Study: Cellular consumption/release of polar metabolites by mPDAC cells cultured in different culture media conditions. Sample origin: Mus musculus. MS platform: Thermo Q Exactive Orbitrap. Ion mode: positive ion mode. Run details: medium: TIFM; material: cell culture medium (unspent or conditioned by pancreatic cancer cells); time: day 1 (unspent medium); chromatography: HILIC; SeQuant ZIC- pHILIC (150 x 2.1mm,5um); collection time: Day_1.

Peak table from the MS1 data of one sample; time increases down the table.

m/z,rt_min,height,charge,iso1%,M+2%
384.588,10.90,1.5e5,-,-,-
104.125,10.92,5.1e5,-,-,-
104.126,10.92,4.4e5,-,-,-
115.070,10.92,4.3e5,-,-,-
206.086,10.92,2.1e5,-,-,-
212.087,10.94,4.0e5,-,-,-
104.088,10.94,3.8e5,-,-,-
176.067,10.96,2.8e5,-,-,-
224.287,10.96,1.5e5,-,-,-
185.129,10.96,1.4e5,-,-,-
301.951,10.96,1.3e5,-,-,-
130.087,10.98,2.2e5,-,-,-
264.963,10.98,1.3e5,-,-,-
372.191,10.98,1.2e5,-,-,-
145.098,10.98,1.2e5,-,-,-
541.360,10.98,1.2e5,-,-,-
105.042,11.00,9.0e5,-,-,-
104.091,11.00,8.5e5,-,-,-
310.152,11.00,5.2e5,-,-,-
240.128,11.00,3.2e5,-,-,-
230.140,11.00,1.4e5,-,-,-
100.112,11.02,1.0e6,-,-,-
263.014,11.02,5.4e5,-,-,-
261.122,11.02,4.3e5,-,-,-
318.199,11.02,2.0e5,-,-,-
265.155,11.02,7.4e4,-,-,-
268.112,11.04,2.8e5,-,-,-
130.107,11.04,2.3e5,-,-,-
271.182,11.04,1.8e5,-,-,-
146.044,11.04,1.6e5,-,-,-
288.177,11.06,8.8e5,-,-,-
271.028,11.06,3.9e5,-,-,-
133.074,11.06,2.3e5,-,-,-
253.009,11.06,2.3e5,-,-,-
377.146,11.06,2.2e5,-,-,-
394.028,11.06,1.7e5,-,-,-
327.009,11.06,1.5e5,-,-,-
299.196,11.06,1.3e5,-,-,-
271.190,11.06,1.1e5,-,-,-
753.805,11.06,9.0e4,-,-,-
240.168,11.08,2.9e5,-,-,-
185.991,11.08,2.3e5,-,-,-
200.104,11.08,1.6e5,-,-,-
315.159,11.08,1.6e5,-,-,-
132.066,11.08,1.2e5,-,-,-
241.986,11.08,8.9e4,-,-,-
159.113,11.08,8.3e4,-,-,-
216.124,11.08,7.2e4,-,-,-
187.108,11.08,6.6e4,-,-,-
164.009,11.10,4.9e5,-,-,-
231.027,11.10,3.6e5,-,-,-
163.098,11.10,3.2e5,-,-,-
343.013,11.10,1.4e5,-,-,-
565.085,11.10,1.2e5,-,-,-
586.855,11.10,7.7e4,-,-,-
172.153,11.10,7.1e4,-,-,-
238.059,11.10,6.1e4,-,-,-
262.051,11.12,9.6e5,-,-,-
266.110,11.12,4.6e5,-,-,-
305.028,11.12,4.1e5,-,-,-
243.120,11.12,4.1e5,-,-,-
271.134,11.12,2.2e5,-,-,-
212.106,11.12,2.1e5,-,-,-
128.071,11.12,2.1e5,-,-,-
76.076,11.12,1.7e5,-,-,-
214.100,11.12,1.6e5,-,-,-
446.047,11.12,1.3e5,-,-,-
159.446,11.12,1.2e5,-,-,-
287.193,11.12,1.2e5,-,-,-
349.212,11.12,1.1e5,-,-,-
302.148,11.12,9.7e4,-,-,-
199.108,11.12,9.2e4,-,-,-
131.082,11.12,6.3e4,-,-,-
168.777,11.12,5.4e4,-,-,-
283.046,11.14,1.0e6,-,-,-
258.111,11.14,7.9e5,-,-,-
220.004,11.14,5.6e5,-,-,-
424.066,11.14,3.0e5,-,-,-
353.115,11.14,3.0e5,-,-,-
235.093,11.14,2.9e5,-,-,-
349.055,11.14,2.1e5,-,-,-
340.029,11.14,1.6e5,-,-,-
513.066,11.14,1.4e5,-,-,-
433.243,11.14,1.2e5,-,-,-
143.082,11.14,1.2e5,-,-,-
308.092,11.14,1.2e5,-,-,-
279.160,11.14,1.1e5,-,-,-
332.186,11.14,1.0e5,-,-,-
383.179,11.14,1.0e5,-,-,-
283.968,11.14,9.2e4,-,-,-
213.160,11.14,8.8e4,-,-,-
213.095,11.14,7.9e4,-,-,-
141.079,11.14,7.7e4,-,-,-
197.557,11.14,4.6e4,-,-,-
139.098,11.16,6.2e5,-,-,-
372.046,11.16,2.9e5,-,-,-
205.035,11.16,2.7e5,-,-,-
137.046,11.16,2.3e5,-,-,-
306.132,11.16,2.0e5,-,-,-
140.082,11.16,1.8e5,-,-,-
